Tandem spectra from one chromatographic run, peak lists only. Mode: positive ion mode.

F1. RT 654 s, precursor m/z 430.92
M/Z	rel. int.
226.95	1000
158.96	164
362.92	107
227.96	89
294.94	70
320.87	63
428.32	54
252.87	50
428.23	48
275.83	46
90.98	45
415.19	45
200.98	41
431.28	41

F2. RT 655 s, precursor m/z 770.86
M/Z	rel. int.
226.95	1000
498.90	440
362.92	385
430.91	382
634.87	378
566.89	346
158.96	272
227.95	148
567.88	126
431.92	117
767.48	108
569.03	97
727.62	97
767.60	97

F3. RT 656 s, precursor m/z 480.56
M/Z	rel. int.
480.55	1000
441.30	161
442.31	69
246.12	51
478.22	42
401.26	40
261.03	39
436.95	37
320.87	36
440.14	34
158.96	31
243.28	31
375.70	31
480.75	31

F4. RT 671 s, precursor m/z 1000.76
M/Z	rel. int.
494.56	1000
495.57	477
226.95	312
430.91	110
456.83	110
702.87	105
362.92	93
960.26	86
997.60	81
388.88	76
464.51	76
158.96	74
466.52	74
967.22	73

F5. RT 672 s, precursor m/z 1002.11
M/Z	rel. int.
494.56	1000
495.57	391
226.95	235
702.86	194
430.91	169
472.87	100
150.14	94
838.85	94
666.80	90
865.86	90
634.88	88
864.77	86
144.82	85
388.86	85

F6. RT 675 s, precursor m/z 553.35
M/Z	rel. int.
497.28	1000
498.28	470
508.54	112
550.63	81
551.51	78
551.37	77
551.62	65
343.93	55
499.28	55
538.30	55
441.22	50
520.83	50
420.89	45
551.35	45

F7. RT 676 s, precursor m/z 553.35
M/Z	rel. int.
497.28	1000
498.28	461
499.28	103
226.95	85
441.21	74
442.20	73
550.62	73
158.96	71
420.88	71
352.89	68
497.06	65
291.11	62
254.87	59
442.30	57

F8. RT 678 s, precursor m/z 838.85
M/Z	rel. int.
226.95	1000
702.86	331
566.89	319
158.96	235
228.95	165
430.91	161
362.93	159
634.88	159
703.87	157
227.95	151
498.90	145
585.45	137
635.89	131
770.85	118

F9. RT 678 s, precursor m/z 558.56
M/Z	rel. int.
558.56	1000
226.96	115
558.36	108
555.84	101
133.10	99
489.18	97
502.90	97
303.19	94
420.88	90
285.81	87
158.96	85
307.28	85
558.63	85
489.07	83

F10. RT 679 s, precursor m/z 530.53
M/Z	rel. int.
530.53	1000
226.95	240
158.96	85
362.92	48
430.93	48
528.54	47
366.91	45
496.84	44
459.41	41
498.90	38
530.36	37
175.96	36
528.37	36
451.79	36

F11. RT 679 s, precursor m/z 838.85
M/Z	rel. int.
226.95	1000
362.93	460
702.86	392
430.91	376
566.89	255
227.95	187
703.88	131
301.17	125
838.55	122
294.94	116
634.88	114
567.89	106
158.96	102
291.19	102

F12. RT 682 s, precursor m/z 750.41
M/Z	rel. int.
709.38	1000
710.38	505
711.38	405
712.38	155
693.34	47
695.34	46
750.41	45
226.95	45
631.44	37
746.84	36
494.57	29
655.31	28
747.85	28
709.14	26

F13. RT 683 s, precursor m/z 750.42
M/Z	rel. int.
709.38	1000
711.38	425
710.38	420
712.38	210
693.35	87
713.38	51
746.84	45
695.35	41
750.41	41
747.85	37
571.25	26
654.30	26
226.95	24
748.85	21

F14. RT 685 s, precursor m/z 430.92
M/Z	rel. int.
226.95	1000
158.96	382
362.93	128
227.96	67
294.93	64
244.94	62
429.31	59
102.09	54
428.73	47
431.17	46
184.89	45
228.96	45
399.65	43
252.87	42

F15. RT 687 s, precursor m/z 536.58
M/Z	rel. int.
536.58	1000
284.29	217
285.29	74
301.18	58
226.95	58
533.33	52
380.82	47
453.80	43
326.35	42
354.36	40
505.82	38
297.99	38
362.36	36
533.58	36

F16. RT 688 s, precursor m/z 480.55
M/Z	rel. int.
480.55	1000
441.30	109
480.17	84
258.34	83
442.31	80
366.02	68
480.41	61
480.84	60
242.28	58
302.85	58
107.96	54
464.53	52
480.23	45

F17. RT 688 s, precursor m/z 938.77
M/Z	rel. int.
226.95	1000
430.91	182
362.93	159
90.98	148
402.37	139
770.84	136
702.87	124
294.95	113
522.59	95
498.89	91
566.88	90
341.25	88
779.28	86
805.87	83

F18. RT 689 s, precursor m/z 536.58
M/Z	rel. int.
536.57	1000
284.29	72
534.82	44
520.58	33
230.93	30
533.88	30
285.30	28
504.81	28
439.38	27
536.89	27
482.51	26
226.95	25
392.62	25
402.86	24

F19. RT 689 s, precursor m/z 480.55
M/Z	rel. int.
480.55	1000
158.96	86
140.95	76
312.37	75
341.22	72
200.95	71
256.30	63
442.29	63
256.32	60
465.89	59
282.31	55
284.33	53
330.26	53
462.50	52

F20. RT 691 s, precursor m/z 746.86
M/Z	rel. int.
709.38	1000
710.38	353
711.38	117
693.34	65
746.85	33
694.35	28
226.95	25
158.96	14
494.56	13
695.35	12
655.30	12
744.83	12
472.90	11

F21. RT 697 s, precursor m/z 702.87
M/Z	rel. int.
226.95	1000
430.91	635
158.96	309
362.93	304
498.90	253
566.89	200
345.16	168
289.10	154
294.94	112
634.88	79
401.22	66
431.91	64
201.81	59
363.94	56

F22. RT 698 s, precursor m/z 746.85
M/Z	rel. int.
709.38	1000
710.38	285
711.38	137
746.85	75
430.91	37
694.36	28
226.95	26
693.35	24
404.91	22
744.83	18
362.92	17
709.72	16
711.19	16
634.89	15

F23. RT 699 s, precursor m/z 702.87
M/Z	rel. int.
226.95	1000
430.91	743
158.96	385
362.93	263
498.90	214
566.89	189
289.10	166
147.11	124
294.94	107
431.91	84
404.31	75
345.16	74
404.17	72
188.80	68

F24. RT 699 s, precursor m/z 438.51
M/Z	rel. int.
438.50	1000
301.18	96
200.10	85
214.26	76
285.30	70
374.09	69
313.18	67
371.16	63
244.89	57
436.23	56
438.31	56
226.95	55
243.94	53
372.20	53

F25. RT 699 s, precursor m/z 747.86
M/Z	rel. int.
709.38	1000
710.39	349
711.38	285
693.35	58
712.39	55
158.96	38
226.95	38
695.36	25
747.85	25
362.93	22
495.58	20
708.28	20
653.31	20
694.33	16

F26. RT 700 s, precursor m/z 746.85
M/Z	rel. int.
709.38	1000
710.39	322
711.38	116
226.95	62
693.36	60
746.85	55
653.31	41
694.38	32
494.56	28
693.51	27
158.96	27
268.85	25
694.34	25
521.23	22

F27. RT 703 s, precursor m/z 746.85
M/Z	rel. int.
709.38	1000
710.38	542
746.84	255
711.38	153
744.83	96
200.95	92
158.96	84
226.95	80
430.91	62
693.34	60
514.70	56
170.27	53
275.25	52
690.10	51

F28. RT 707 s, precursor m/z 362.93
M/Z	rel. int.
226.95	1000
158.96	967
363.24	80
216.92	63
63.84	59
361.23	59
352.76	57
159.97	56
226.91	54
347.16	54
361.29	54
294.93	53
304.12	53
361.14	52

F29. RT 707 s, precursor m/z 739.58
M/Z	rel. int.
739.57	1000
609.43	577
226.95	433
610.43	269
213.07	234
362.93	182
583.42	172
301.13	166
427.26	164
735.60	158
343.17	156
566.88	156
568.43	146
92.98	144

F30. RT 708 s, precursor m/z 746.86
M/Z	rel. int.
709.38	1000
746.84	433
710.39	339
711.38	269
226.95	222
693.35	139
198.95	106
158.96	96
176.96	96
258.92	94
522.62	90
709.48	90
495.69	86
200.97	84

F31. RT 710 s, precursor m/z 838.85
M/Z	rel. int.
226.95	1000
566.89	569
430.91	466
362.93	317
498.90	139
702.86	139
158.96	122
634.88	116
770.85	105
227.95	96
301.17	90
363.92	87
500.91	82
635.87	80

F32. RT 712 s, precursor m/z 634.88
M/Z	rel. int.
226.95	1000
430.91	670
158.96	508
362.93	416
566.88	163
235.12	127
498.91	119
632.52	105
259.27	102
294.94	88
432.92	81
79.92	80
383.29	78
634.86	78

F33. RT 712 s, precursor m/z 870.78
M/Z	rel. int.
226.95	1000
566.89	313
430.91	307
362.93	157
867.59	153
498.90	133
868.56	133
634.87	123
465.04	102
352.89	100
646.81	98
805.56	96
322.85	88
648.92	88

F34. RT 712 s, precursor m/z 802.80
M/Z	rel. int.
226.95	1000
158.96	257
362.93	188
294.94	179
498.89	175
430.91	149
566.88	125
543.04	119
800.86	112
564.92	106
490.36	99
436.25	97
629.81	95
737.77	95

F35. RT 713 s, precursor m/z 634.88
M/Z	rel. int.
226.95	1000
362.93	712
430.91	476
158.96	368
498.90	179
431.92	140
294.94	89
498.96	86
223.16	76
634.88	74
277.34	69
90.98	68
634.59	63
310.31	62

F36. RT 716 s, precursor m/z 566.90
M/Z	rel. int.
226.95	1000
362.93	707
294.94	545
158.96	331
430.92	284
566.63	154
510.56	132
564.60	128
363.94	102
566.79	100
298.01	90
252.87	88
452.96	85
75.30	83

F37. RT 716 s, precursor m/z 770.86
M/Z	rel. int.
226.95	1000
430.92	465
498.90	339
362.93	244
158.96	234
634.87	201
566.89	159
432.92	134
499.90	134
228.95	118
702.87	98
770.85	97
90.98	87
494.62	85

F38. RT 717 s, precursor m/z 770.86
M/Z	rel. int.
226.95	1000
362.92	511
430.91	352
498.90	352
634.88	195
566.89	192
158.97	143
301.18	100
417.01	99
499.92	92
568.88	89
431.91	83
294.93	81
770.66	72

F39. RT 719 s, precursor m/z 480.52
M/Z	rel. int.
480.63	1000
256.33	154
284.36	79
228.29	51
284.41	38
480.55	30
107.99	29
326.42	29
342.28	29
229.29	28
242.34	28
367.30	28
257.34	26
343.11	26

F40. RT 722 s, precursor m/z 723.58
M/Z	rel. int.
685.76	1000
686.77	440
723.91	169
227.06	167
720.17	162
687.78	138
721.90	128
721.82	123
201.05	97
721.17	97
685.53	91
253.00	89
464.75	83
423.12	80

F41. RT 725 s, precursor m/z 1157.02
M/Z	rel. int.
494.68	1000
495.69	440
227.00	148
1157.29	129
496.69	121
557.63	56
909.77	53
352.99	48
497.68	48
159.00	47
975.03	46
277.02	43
448.02	41
584.05	41

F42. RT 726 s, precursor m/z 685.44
M/Z	rel. int.
685.44	1000

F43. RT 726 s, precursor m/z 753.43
M/Z	rel. int.
685.44	1000
686.44	615
687.44	276
753.41	235
710.38	135
362.93	134
712.38	132
709.38	105
711.38	97
226.95	67
713.39	55
463.84	53
714.39	52
94.06	49

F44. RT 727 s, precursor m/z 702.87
M/Z	rel. int.
226.95	1000
430.91	982
158.96	758
362.93	347
663.46	320
495.26	307
566.89	293
498.90	233
551.33	204
294.94	133
634.91	129
459.33	124
700.79	113
432.91	109

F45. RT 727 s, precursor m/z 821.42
M/Z	rel. int.
685.44	1000
686.44	642
687.45	314
430.92	254
226.95	177
362.93	142
155.12	104
162.11	102
363.93	100
488.32	97
726.47	97
158.97	95
161.11	95
555.23	95

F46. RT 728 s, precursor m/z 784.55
M/Z	rel. int.
685.44	1000
122.10	869
123.09	398
124.09	271
686.44	262
118.12	195
226.95	165
158.96	152
521.75	120
607.41	115
381.29	113
430.92	113
118.09	102
784.59	102

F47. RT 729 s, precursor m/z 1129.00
M/Z	rel. int.
466.53	1000
467.54	491
226.95	300
1128.99	149
566.88	112
468.54	93
1106.28	77
310.92	70
972.23	68
583.87	65
242.11	64
352.89	64
466.23	64
903.92	62

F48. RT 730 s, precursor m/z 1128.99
M/Z	rel. int.
466.53	1000
467.54	413
226.95	293
447.90	117
566.88	100
1129.00	100
362.93	79
468.55	77
515.89	76
332.92	74
367.08	74
969.79	71
464.29	64
663.44	64

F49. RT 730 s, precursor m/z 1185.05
M/Z	rel. int.
522.60	1000
523.60	633
226.95	222
1043.82	201
524.61	192
685.44	177
1185.05	173
430.91	130
702.87	114
889.83	112
1045.97	108
524.53	104
301.18	102
911.52	97

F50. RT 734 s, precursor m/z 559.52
M/Z	rel. int.
559.51	1000
559.39	324
226.95	214
557.11	115
556.46	104
362.92	97
171.10	84
445.05	82
556.85	79
158.96	77
524.88	76
279.19	74
502.89	74
517.28	73

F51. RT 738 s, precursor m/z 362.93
M/Z	rel. int.
226.95	1000
158.96	712
363.25	86
360.24	83
361.23	65
90.98	64
159.97	63
152.13	55
362.69	51
264.21	49
94.12	47
196.06	44
199.99	44
227.98	44

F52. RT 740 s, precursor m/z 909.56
M/Z	rel. int.
226.95	1000
909.54	414
430.92	336
770.84	302
907.53	296
906.57	284
634.87	276
566.88	262
362.93	259
702.86	243
494.57	221
498.89	209
662.30	175
227.95	171

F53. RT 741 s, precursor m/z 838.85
M/Z	rel. int.
226.95	1000
566.89	383
158.96	313
702.87	312
362.92	294
634.87	258
430.91	244
770.85	222
498.91	151
227.95	142
295.95	106
704.85	106
585.45	104
838.87	90

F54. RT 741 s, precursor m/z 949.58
M/Z	rel. int.
503.24	1000
949.57	762
505.24	248
226.95	246
707.31	242
504.25	217
362.92	176
708.31	174
621.28	163
430.92	117
707.38	113
111.05	110
180.02	106
388.85	106

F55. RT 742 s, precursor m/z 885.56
M/Z	rel. int.
885.55	1000
825.53	50
826.54	40
226.95	39
575.26	37
609.26	30
515.24	25
827.55	18
828.55	17
593.26	17
362.92	17
591.26	17
548.27	15
533.26	13

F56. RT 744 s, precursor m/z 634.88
M/Z	rel. int.
226.95	1000
362.93	915
430.91	680
158.96	490
363.93	211
498.90	131
632.45	121
432.04	98
431.92	97
156.98	82
538.77	82
361.53	77
631.54	74
634.91	74

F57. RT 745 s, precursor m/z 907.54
M/Z	rel. int.
907.54	1000
226.95	512
903.57	320
634.88	246
904.57	223
770.86	181
702.87	168
362.93	161
520.24	159
575.26	153
662.30	142
294.94	134
905.57	124
661.30	109

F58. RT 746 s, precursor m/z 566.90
M/Z	rel. int.
226.95	1000
362.93	766
430.91	615
158.96	528
294.94	181
432.93	132
363.93	108
493.22	101
564.64	90
298.31	78
90.98	76
498.91	76
312.33	75
254.29	69

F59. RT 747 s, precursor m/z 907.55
M/Z	rel. int.
907.54	1000
226.95	292
634.87	167
362.92	140
430.92	113
903.56	104
904.57	92
576.27	84
661.31	75
158.96	73
702.87	61
606.29	53
566.89	47
770.85	47

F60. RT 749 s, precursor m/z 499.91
M/Z	rel. int.
226.95	1000
362.92	271
496.57	173
158.96	152
497.57	116
294.94	93
227.95	78
230.92	75
320.86	63
162.94	58
467.80	45
100.11	43
365.05	42
497.32	42

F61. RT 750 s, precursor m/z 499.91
M/Z	rel. int.
226.95	1000
158.96	186
496.57	114
362.93	111
294.94	72
497.57	71
227.95	60
363.92	51
480.55	45
320.86	44
498.31	44
67.33	39
228.96	37
204.14	36

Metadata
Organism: Cyanobacteria
Instrument: maXis
Preparation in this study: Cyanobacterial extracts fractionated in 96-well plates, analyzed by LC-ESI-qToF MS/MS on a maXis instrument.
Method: LC-ESI-qToF MS/MS, maXis
Project: Cyanobacteria
